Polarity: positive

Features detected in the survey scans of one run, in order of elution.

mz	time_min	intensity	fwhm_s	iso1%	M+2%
203.149	0.82	6.8e3	7	-	-
213.123	0.82	4.5e3	3	-	-
339.195	0.82	4.4e3	2	28	-
156.075	0.82	4.1e3	5	-	-
348.163	0.82	6.6e3	2	-	-
296.064	0.82	3.5e3	5	-	-
562.067	0.83	1.1e4	3	24	9
317.217	0.83	8.0e3	3	-	-
537.020	0.83	7.4e3	4	-	-
451.574	0.83	7.0e3	3	43	-
756.041	0.83	4.0e3	4	-	-
382.170	0.83	3.8e3	3	-	-
652.136	0.83	3.2e3	2	-	-
683.116	0.83	2.1e4	3	29	-
566.196	0.83	1.7e4	3	41	32
583.174	0.83	1.2e4	3	-	-
510.612	0.83	1.0e4	3	71	-
258.110	0.83	8.3e3	4	-	-
718.089	0.83	7.5e3	3	28	-
310.565	0.83	7.5e3	3	33	-
785.213	0.83	7.4e3	3	47	36
431.128	0.83	7.1e3	3	29	26
483.087	0.83	7.0e3	3	34	-
385.122	0.83	6.9e3	3	36	-
597.139	0.83	6.5e3	3	50	-
135.067	0.83	5.4e3	3	-	-
412.087	0.83	5.2e3	4	28	-
756.033	0.83	4.6e3	3	30	24
638.129	0.83	4.5e3	3	29	-
600.017	0.83	4.5e3	4	23	-
192.032	0.83	4.5e3	3	-	-
401.306	0.83	4.4e3	2	-	-
604.158	0.83	4.3e3	3	56	-
746.104	0.83	4.1e3	3	36	-
108.080	0.83	3.4e3	3	-	-
382.164	0.83	3.3e3	3	-	-
247.138	0.83	3.2e3	5	-	-
629.189	0.83	3.2e3	3	38	-
628.105	0.83	3.1e3	3	67	-
109.064	0.84	2.0e4	3	-	-
136.348	0.84	2.0e4	3	-	-
103.053	0.84	1.9e4	3	-	-
220.026	0.84	1.5e4	4	-	-
417.073	0.84	1.4e4	3	22	-
107.050	0.84	1.2e4	2	-	-
420.076	0.84	1.0e4	3	41	-
448.118	0.84	9.7e3	3	-	-
282.002	0.84	7.9e3	4	-	-
542.108	0.84	7.2e3	3	44	-
612.131	0.84	7.1e3	2	76	-
226.043	0.84	7.0e3	3	-	-
349.985	0.84	6.9e3	5	14	-
221.090	0.84	6.9e3	3	-	-
510.101	0.84	6.5e3	4	-	-
182.324	0.84	5.8e3	3	-	-
620.622	0.84	5.5e3	3	19	-
261.054	0.84	5.3e3	3	-	-
708.167	0.84	5.3e3	3	32	-
801.194	0.84	4.8e3	3	39	-
650.148	0.84	4.8e3	3	43	-
604.151	0.84	4.7e3	3	61	-
447.106	0.84	4.6e3	3	-	-
480.064	0.84	3.7e3	4	-	-
94.040	0.84	3.7e3	3	-	-
593.156	0.84	3.7e3	3	70	-
685.142	0.84	3.6e3	2	-	-
534.120	0.84	3.4e3	3	72	-
613.130	0.84	3.4e3	3	-	-
817.164	0.84	3.2e3	3	-	-
134.059	0.84	3.2e3	2	-	-
250.054	0.84	1.7e4	4	23	16
77.038	0.84	1.6e4	3	7	-
107.048	0.84	1.2e4	4	-	-
268.060	0.84	1.0e4	2	-	-
279.089	0.84	7.4e3	4	-	-
254.109	0.84	6.1e3	2	-	-
502.623	0.84	6.0e3	3	67	-
366.118	0.84	5.8e3	5	-	-
423.082	0.84	5.3e3	5	-	-
238.039	0.84	4.9e3	3	-	-
702.117	0.84	4.2e3	3	41	36
651.617	0.84	4.1e3	3	-	-
443.582	0.84	3.9e3	3	-	-
601.154	0.84	3.5e3	4	-	-
206.079	0.84	3.3e3	3	-	-
279.092	0.85	7.8e3	13	-	-
485.053	0.85	6.8e3	4	-	-
211.105	0.85	4.4e3	3	-	-
527.091	0.85	3.6e3	4	-	-
342.061	0.85	3.5e3	4	-	-
283.024	0.85	1.7e4	4	-	-
294.180	0.85	1.5e4	3	15	-
344.132	0.85	1.2e4	4	-	-
541.095	0.85	3.4e3	3	-	-
367.995	0.85	3.1e3	5	-	-
152.056	0.86	1.1e4	6	-	-
346.164	0.86	3.5e3	3	-	-
230.184	0.86	3.5e3	4	-	-
303.147	0.86	4.0e3	2	-	-
298.176	0.86	3.2e3	4	-	-
532.193	0.87	8.3e3	1	-	-
249.149	0.87	5.5e3	3	-	-
255.131	0.87	4.9e3	2	-	-
343.200	0.87	3.4e3	3	-	-
570.141	0.87	7.1e3	2	-	-
373.106	0.87	5.3e3	3	-	-
367.092	0.87	5.3e3	3	-	-
414.114	0.87	5.2e3	3	-	-
282.119	0.87	4.0e3	3	-	-
520.162	0.88	1.1e4	3	21	-
449.089	0.88	7.1e3	2	-	-
504.196	0.88	3.9e3	3	-	-
566.166	0.88	3.2e3	2	-	-
137.045	0.88	2.2e4	6	-	-
538.169	0.88	5.0e3	2	33	-
483.217	0.88	4.5e3	2	-	-
410.651	0.88	3.8e3	3	-	-
416.259	0.89	1.3e4	3	38	-
601.282	0.89	4.0e3	3	-	-
341.138	0.89	3.3e3	2	-	-
454.216	0.89	1.2e4	3	22	-
623.257	0.89	5.1e3	3	26	-
495.170	0.89	4.0e3	3	46	-
447.200	0.89	3.8e3	3	-	-
217.056	0.90	5.5e3	3	-	-
421.096	0.90	5.3e3	4	-	-
491.116	0.90	5.1e3	6	23	-
344.058	0.90	7.6e3	4	-	-
405.191	0.90	3.5e3	3	-	-
322.076	0.91	8.5e3	5	-	-
405.186	0.91	3.7e3	2	-	-
170.011	0.92	5.8e3	4	-	-
180.515	0.92	3.6e3	3	-	-
304.066	0.92	3.4e3	4	-	-
189.006	0.92	8.6e3	3	-	-
360.022	0.92	4.9e3	5	-	-
189.520	0.92	4.0e3	3	-	-
142.975	0.93	6.1e3	3	-	-
160.986	0.93	3.9e3	2	-	-
219.132	0.93	3.6e3	3	-	-
156.041	0.93	3.5e3	3	-	-
236.995	0.93	3.3e3	3	-	-
255.942	0.93	3.2e3	6	-	-
260.195	0.93	1.5e4	3	-	-
375.223	0.93	6.1e3	3	22	-
187.107	0.93	3.5e3	2	-	-
275.084	0.94	6.8e3	4	-	-
174.145	0.94	3.8e3	2	-	-
289.205	0.94	4.2e3	2	-	-
133.104	0.95	1.0e4	7	-	-
460.222	0.95	3.5e3	4	-	-
601.278	0.96	1.4e4	4	25	-
268.020	0.96	9.9e3	10	-	-
154.083	0.96	7.7e3	6	-	-
454.711	0.96	6.8e3	5	-	-
339.095	0.96	6.8e3	4	20	-
286.026	0.96	5.6e3	3	-	-
436.229	0.96	4.8e3	4	-	-
603.309	0.96	4.3e3	5	-	-
533.162	0.96	3.5e3	6	44	-
331.169	0.96	2.1e4	5	24	17
385.663	0.96	1.8e4	4	33	-
301.644	0.96	1.8e4	4	-	-
200.077	0.96	1.6e4	7	-	-
432.452	0.96	1.3e4	3	-	-
607.284	0.96	1.1e4	4	30	15
342.168	0.96	1.1e4	5	16	-
447.202	0.96	1.0e4	4	-	-
568.152	0.96	1.0e4	5	24	-
448.207	0.96	1.0e4	4	-	-
377.676	0.96	9.1e3	5	46	-
293.155	0.96	9.1e3	5	42	-
383.134	0.96	9.1e3	5	26	-
217.056	0.96	8.0e3	5	-	-
476.198	0.96	7.2e3	5	19	-
500.210	0.96	6.7e3	6	32	23
438.241	0.96	6.6e3	5	-	-
176.065	0.96	6.2e3	6	-	-
617.251	0.96	6.0e3	3	26	-
737.191	0.96	5.2e3	5	37	-
532.159	0.96	5.0e3	5	-	-
366.690	0.96	4.7e3	4	40	-
393.651	0.96	4.6e3	5	35	-
465.203	0.96	4.6e3	4	59	-
639.229	0.96	4.5e3	4	-	-
620.251	0.96	4.4e3	4	36	33
518.221	0.96	4.0e3	6	46	-
520.167	0.96	3.8e3	6	-	-
623.259	0.97	2.1e4	4	24	12
317.114	0.97	2.0e4	4	14	-
488.194	0.97	1.9e4	5	-	-
516.188	0.97	1.4e4	5	-	-
303.175	0.97	1.1e4	4	23	-
470.687	0.97	1.1e4	5	-	-
585.300	0.97	9.7e3	4	39	25
285.165	0.97	9.7e3	4	25	-
478.171	0.97	8.5e3	4	41	-
323.125	0.97	8.5e3	6	-	-
473.188	0.97	7.6e3	3	39	-
770.317	0.97	6.1e3	4	39	-
